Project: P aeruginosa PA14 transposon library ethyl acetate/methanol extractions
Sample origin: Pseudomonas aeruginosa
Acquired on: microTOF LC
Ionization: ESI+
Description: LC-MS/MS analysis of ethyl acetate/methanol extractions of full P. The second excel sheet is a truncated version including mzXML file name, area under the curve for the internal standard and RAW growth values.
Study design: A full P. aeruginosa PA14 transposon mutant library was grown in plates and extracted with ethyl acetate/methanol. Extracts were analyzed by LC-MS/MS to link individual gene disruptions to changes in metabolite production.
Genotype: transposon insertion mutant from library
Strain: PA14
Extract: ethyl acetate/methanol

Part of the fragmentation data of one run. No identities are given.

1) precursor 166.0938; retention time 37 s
[91.0565=23 95.0511=7 103.0555=100 104.0631=7 105.0471=4 118.0668=7 120.0838=65 121.0876=13]

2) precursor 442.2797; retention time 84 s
[70.0684=18 130.0525=19 133.0644=7 179.1163=9 184.1068=5 185.1622=21 188.0755=9 197.1290=10 198.1594=6 212.0972=5 213.0886=22 214.0977=6 215.0968=7 230.1170=100 231.1295=12 232.1067=9 233.0690=6 243.1399=5 244.1290=13 271.9436=14 306.9987=8 379.9832=6]

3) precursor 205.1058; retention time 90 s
[86.1016=6 91.0561=45 105.0710=5 110.0748=14 115.0572=25 116.0616=21 117.0605=15 118.0690=85 119.0714=16 127.0561=6 130.0691=14 132.0831=13 133.0862=6 142.0663=69 143.0731=62 144.0813=56 145.0816=9 146.0615=100 147.0640=18 157.0800=7 159.0925=31 170.0612=18 188.0686=27 189.0715=6]

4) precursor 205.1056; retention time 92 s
[91.0583=9 107.0535=5 115.0592=20 116.0657=10 117.0607=30 118.0673=85 119.0699=14 128.0757=5 130.0666=9 132.0819=17 142.0679=23 143.0719=73 144.0783=44 145.0855=9 146.0611=100 147.0680=17 155.0737=4 159.0892=16 160.0983=5 170.0592=17 188.0733=12 189.0732=4 197.0753=5]

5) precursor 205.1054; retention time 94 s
[83.0657=4 91.0562=6 92.0581=7 106.0734=4 115.0542=16 116.0522=10 117.0593=25 118.0681=50 119.0721=13 127.0537=5 129.0588=5 130.0704=15 132.0804=19 138.9740=6 141.0512=5 142.0653=51 143.0775=66 144.0793=61 145.0709=9 146.0619=100 147.0785=5 158.0887=6 159.0935=38 170.0628=16 187.0942=5 188.0724=32 189.0736=6]

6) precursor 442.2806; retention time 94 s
[70.0722=9 84.0503=6 86.0960=7 147.0792=8 153.9805=5 155.1136=8 167.0847=6 169.1342=6 173.1281=7 185.1669=34 188.0720=6 199.1210=7 213.0983=12 214.0952=5 227.1012=5 230.1148=100 231.1177=14 233.0695=10 244.1300=7 245.1284=4 274.0504=7 321.0267=7 351.1195=5 352.1115=7 394.1411=8]

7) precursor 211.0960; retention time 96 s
[86.1018=10 105.9486=8 115.0518=7 129.0443=13 139.0490=13 140.0428=11 154.0753=7 168.0708=100 169.0729=24 181.0803=16 183.0931=74 184.0922=13 192.1160=9 193.1169=11 196.0665=44 197.0719=10]

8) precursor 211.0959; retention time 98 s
[70.0774=6 92.0501=5 116.0726=4 142.0598=7 154.0674=6 166.0644=6 168.0700=100 169.0708=14 174.9862=5 179.0653=5 181.0805=4 182.0840=10 183.0947=59 184.0950=16 194.0804=5 196.0642=49 200.0573=4]

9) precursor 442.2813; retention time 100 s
[86.0997=10 133.0586=5 185.1668=15 197.1282=6 213.0921=14 230.1140=100 231.1152=13 233.0694=14 244.1296=11]

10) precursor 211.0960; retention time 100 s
[157.0763=5 167.0679=4 168.0705=100 169.0747=15 181.0721=4 182.0795=16 183.0939=50 184.0953=8 192.0720=6 193.0781=4 196.0652=47 197.0718=18]

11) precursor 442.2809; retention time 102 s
[70.0678=15 86.1006=12 133.0643=10 147.0791=6 169.1337=4 185.1655=11 213.0891=35 230.1136=100 231.1167=8 233.0719=9 234.0737=4 244.1321=17 329.1854=4]

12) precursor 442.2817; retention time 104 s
[70.0697=9 86.0987=9 133.0629=10 147.0764=10 169.1345=5 173.1305=9 185.1642=12 213.0905=30 214.0919=5 227.1003=4 230.1147=100 231.1170=12 233.0705=12 244.1290=17]

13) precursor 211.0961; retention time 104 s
[168.0695=100 169.0730=16 181.0776=6 182.0838=5 183.0924=25 184.0953=6 196.0637=47 197.0671=8]

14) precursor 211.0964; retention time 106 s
[143.1017=5 168.0710=100 169.0724=12 181.0753=15 182.0888=5 183.0931=50 184.0945=15 196.0644=41 197.0691=18]

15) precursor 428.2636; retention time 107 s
[70.0620=7 86.1018=5 131.9932=7 134.0737=5 136.0589=8 147.0789=27 148.0746=6 155.0103=5 157.1346=10 183.1482=10 188.0630=7 190.0876=9 200.1024=5 217.0920=5 226.1306=5 227.1083=14 228.1041=5 233.0619=5 234.0628=5 244.1310=100 245.1358=8 264.1280=5 265.1960=5 273.1434=4 297.1618=6 315.6699=6 332.0951=6 343.1743=5 425.2009=5]

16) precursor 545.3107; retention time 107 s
[74.0646=11 84.0444=14 86.0959=9 101.0726=8 119.0869=25 120.0858=9 130.0889=9 140.0654=9 152.0251=9 157.0964=9 159.0919=12 169.1009=9 171.1126=9 181.1010=9 185.0942=14 185.1722=8 186.0841=8 195.0802=12 199.1066=15 212.1040=10 213.0950=19 215.1415=96 230.1163=100 231.1148=14 233.1276=10 245.1319=10 249.1198=9 267.1302=10 268.1416=14 272.1120=11 316.1823=21 326.1367=9 331.1640=24 336.1145=10 393.4197=12 408.2218=13]

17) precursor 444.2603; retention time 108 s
[70.0669=10 87.0568=5 128.0689=5 130.0510=18 134.0445=4 147.0794=41 155.0742=6 169.1346=26 173.1299=45 185.1669=10 197.1330=7 213.0892=9 227.1061=33 230.1166=31 231.1070=5 238.0885=4 244.1309=100 245.1363=4 261.1228=5 293.1328=4 326.1753=4 329.1473=4 331.1557=4 338.1869=4]

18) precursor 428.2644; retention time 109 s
[70.0669=7 86.1020=4 130.0496=4 147.0806=40 157.1430=6 158.1370=4 183.1487=9 185.1293=4 199.1843=7 215.1391=4 217.1231=7 222.1277=4 227.1009=6 244.1333=100 245.1353=11 314.1888=5]

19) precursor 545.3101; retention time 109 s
[74.0615=5 119.0818=10 153.1041=7 171.1140=8 181.0966=7 195.0779=21 199.1107=27 213.0875=17 214.0895=4 215.1409=100 216.1452=26 230.1176=75 231.1169=12 252.0968=4 264.1374=5 285.1590=5 287.1398=11 298.1749=5 314.1211=5 316.1881=37 317.1971=7 331.1645=19 332.1588=5 348.1952=5 403.8687=7 410.4150=6 411.2031=6 474.2923=5 484.3816=4 506.8141=4]

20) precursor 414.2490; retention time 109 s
[84.0446=4 101.0664=4 115.0931=4 116.0839=5 130.0501=8 147.0802=19 148.0788=5 157.1367=4 171.0739=4 171.1575=4 185.1293=4 213.1246=50 214.1238=7 223.0786=4 227.1117=11 244.1313=100 245.1291=7]

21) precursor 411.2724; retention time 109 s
[117.0846=5 126.0573=6 136.0815=4 143.1198=8 147.0788=24 148.0750=6 154.0994=6 155.0821=9 169.1344=7 170.0974=4 171.1586=8 179.1255=6 199.1048=8 209.0825=6 212.1247=5 213.1237=100 214.1289=14 218.0710=6 227.1046=14 232.0977=5 244.1296=81 268.1319=8 271.1987=4 280.1729=6 284.9622=5 298.1853=4 300.1476=4 360.1953=7 363.1652=5]

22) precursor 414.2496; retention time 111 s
[70.0669=5 86.0980=7 130.0611=8 143.1209=7 147.0788=68 171.1161=5 199.1172=6 213.1252=46 214.1278=9 219.1095=7 227.1049=15 244.1313=100 245.1337=16]

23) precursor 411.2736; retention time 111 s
[116.0729=8 117.0734=5 130.0559=4 143.1159=15 147.0784=21 151.0917=4 156.0678=5 171.1468=8 199.1481=7 210.0790=4 213.1233=100 214.1294=11 227.1072=11 229.1067=6 235.1176=5 244.1320=88 245.1383=5 280.1194=4 381.1779=4]

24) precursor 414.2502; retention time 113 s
[70.0691=16 86.0990=4 116.0740=13 128.0686=4 130.0545=20 139.8769=4 143.1196=19 147.0783=76 148.8589=4 155.0867=4 171.1534=16 172.1563=9 213.1240=86 214.1264=19 215.1405=4 227.1093=13 244.1315=100 245.1359=16 246.7412=6 255.1212=4 261.1220=5]

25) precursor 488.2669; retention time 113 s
[70.0721=8 84.0459=9 86.0959=10 101.0277=16 102.0489=14 105.0386=7 120.0844=19 129.0672=13 130.0889=8 147.0736=10 158.1446=8 159.0743=8 164.0418=7 171.0748=7 178.0602=8 180.1112=7 181.1009=16 182.0432=28 183.1463=28 185.1635=10 197.1285=12 203.1091=11 217.1387=44 218.1363=10 229.1579=100 231.0927=8 233.1373=8 240.1030=12 243.1400=12 244.1323=58 245.1346=20 254.1274=8 272.1750=8 322.1693=8 341.1846=42 342.1811=9]

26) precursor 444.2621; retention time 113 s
[70.0667=9 71.0733=9 86.0959=9 87.0566=6 101.0725=6 112.0431=8 130.0499=23 131.0502=7 133.0571=6 147.0793=31 154.0753=6 156.1073=7 173.1316=30 185.1653=16 196.0655=10 199.1927=8 203.0979=10 213.1010=9 214.1200=9 226.0965=6 227.1084=11 229.1463=12 230.1150=33 231.0979=69 244.1325=100 245.1281=8 246.1208=7 254.2058=7 258.1129=5 261.1259=7 299.1207=10 328.1526=11 335.0985=6 336.1611=6 396.2439=6 409.2268=7]

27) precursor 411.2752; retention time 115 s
[70.0672=4 116.0730=20 171.1525=19 213.1251=100 214.1268=14]

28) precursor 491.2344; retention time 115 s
[70.0688=9 99.0577=5 102.0615=5 120.0840=15 147.0792=6 151.0832=9 154.0512=6 164.0333=11 171.0793=21 172.0745=6 179.0820=12 181.0593=10 182.0489=59 183.0505=11 183.1477=14 213.1576=6 215.1365=12 217.1323=16 221.0639=7 223.0490=6 227.1016=10 229.1550=100 230.1563=14 244.1287=46 245.1305=20 246.0421=8 246.1303=9 247.1413=6 263.0635=8 324.1653=8 341.1817=16 343.1971=6 372.1707=6 401.9221=7 409.2111=8 428.2282=6]

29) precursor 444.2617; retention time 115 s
[70.0731=9 84.0792=6 86.1016=10 87.0564=6 117.0771=7 130.0484=6 147.0777=24 148.0665=6 166.0514=6 173.1294=38 185.1631=11 195.0892=9 201.1221=5 202.1267=6 210.1335=5 213.1137=8 214.1253=7 215.1432=5 227.0459=8 227.1183=5 228.1806=6 230.1126=12 231.0935=14 231.1654=5 233.0687=5 235.1167=5 244.1314=100 245.1294=15 246.1348=5 248.1544=6 249.0690=5 258.0888=6 291.1160=5 303.1241=6 329.1736=7 430.1826=5]

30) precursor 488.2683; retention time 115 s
[86.0980=8 101.0211=13 102.0543=24 120.0783=10 147.0792=20 153.0639=7 156.1070=7 157.0960=8 169.1253=8 171.0826=10 182.0457=23 183.1423=8 195.1124=12 197.1303=8 198.1233=11 199.0694=15 214.0974=7 215.1372=11 217.1330=38 223.0291=7 229.1545=100 233.1043=8 240.0979=9 242.1467=7 244.1328=60 245.1281=59 246.0403=12 263.0771=15 269.1649=7 302.1372=8 324.1591=10 331.1309=8 341.1849=27 353.1876=7 392.1682=7 404.1359=8]

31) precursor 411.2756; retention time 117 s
[70.0683=10 72.0820=4 116.0715=17 171.1496=12 213.1245=100 214.1276=9]

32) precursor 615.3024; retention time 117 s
[129.1036=9 150.0566=8 209.0948=8 222.1225=4 240.1337=11 247.1120=100 248.1156=13 249.1110=4 286.1464=5 351.1618=12 352.1632=4 358.1415=6 368.1581=5 369.1755=18 376.1505=4 466.2318=4]

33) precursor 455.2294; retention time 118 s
[86.1016=11 102.0550=10 138.0957=9 154.1540=7 167.0895=9 169.1335=6 170.1214=6 181.0967=10 183.1079=9 190.0607=10 191.0902=7 207.0587=8 213.1118=11 215.1405=100 216.1382=9 217.1365=14 223.0870=8 225.1249=8 227.1034=9 229.1057=8 237.0360=8 241.1018=9 243.0897=9 246.1190=7 247.1081=6 249.0890=8 262.0801=6 292.1284=7 339.1352=7 341.1925=7 360.1895=15 365.1703=8 375.1646=11 400.2370=11 414.1921=7 453.2350=7]

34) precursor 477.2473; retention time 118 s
[84.0441=10 86.0586=9 94.0603=9 104.0543=11 113.0706=17 120.0823=15 136.0436=10 136.1105=12 150.0586=13 151.0657=37 157.0964=46 168.0673=10 172.1141=10 179.0904=11 180.0812=9 183.1391=10 185.0937=17 186.1270=10 188.0363=11 201.1220=11 209.1091=9 214.0507=60 216.0509=9 229.1554=100 230.1543=24 237.1244=9 246.0902=10 249.0969=14 250.0832=10 251.1049=11 263.1130=10 279.1482=11 294.1798=10 350.1694=9 363.1511=10 378.1182=20]

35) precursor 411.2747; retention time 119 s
[70.0685=9 116.0732=23 117.0774=4 171.1503=10 199.1400=5 213.1244=100 214.1278=17 255.7325=4]

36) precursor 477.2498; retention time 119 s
[74.0592=9 101.0726=18 138.0586=7 141.0932=7 150.0586=19 151.0636=25 152.0723=10 157.1022=19 168.0673=9 169.0760=9 171.1126=6 185.1076=8 188.0368=7 197.1291=9 199.1028=6 214.0579=32 215.0596=13 216.0609=6 229.1591=100 230.1629=12 231.1175=7 233.1082=6 237.1242=11 244.1350=8 249.0872=13 255.1087=7 281.0774=12 282.1802=9 297.1838=7 308.1280=6 309.0797=6 312.1915=7 360.1219=7 378.1310=19 379.1216=7 431.1757=8]

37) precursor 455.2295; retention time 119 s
[84.0484=6 102.0576=7 158.1206=5 167.0790=12 175.1043=6 190.0173=7 195.0762=20 195.1474=6 197.1381=6 209.0672=6 211.1486=5 212.1438=6 213.0884=11 214.1165=6 215.1398=100 216.1451=22 217.1175=9 220.0705=5 226.1253=8 227.1006=8 235.1074=5 243.1302=8 244.1036=6 255.0825=9 257.1513=6 265.1234=9 286.1571=10 292.1290=18 322.1923=7 323.0967=5 341.0640=7 344.1733=5 370.1945=6 382.1237=8 438.1923=7 452.1920=6]

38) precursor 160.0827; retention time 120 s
[91.0561=100 95.0469=41 117.0597=78 118.0702=70 130.0671=59 132.0413=52 142.0640=30 158.0565=48]

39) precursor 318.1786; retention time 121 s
[70.0667=21 84.0491=7 84.0826=14 85.0876=9 102.0939=8 103.0169=8 104.0611=7 116.0770=8 120.0840=18 125.0699=11 129.1021=7 130.0636=11 135.0952=9 136.0811=7 144.0766=7 153.1056=16 160.1145=13 181.0995=21 182.0950=10 186.0891=8 192.1140=9 203.1201=11 211.0682=8 226.1433=8 227.1283=27 228.1212=23 244.1685=26 255.1253=12 282.1415=7 283.1505=8 284.0984=7 294.1558=9 300.1700=100 301.1757=21 316.2022=9 318.1774=8]

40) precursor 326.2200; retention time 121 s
[70.0675=24 72.0761=5 86.0983=14 98.0581=5 116.0727=36 144.0536=5 167.1222=7 181.0923=5 183.1485=23 184.1541=5 185.1645=18 190.0260=8 208.1014=5 211.1427=13 213.1244=100 214.1313=30 215.1389=6 229.1573=17 233.0983=4 281.1866=4 299.1097=6]
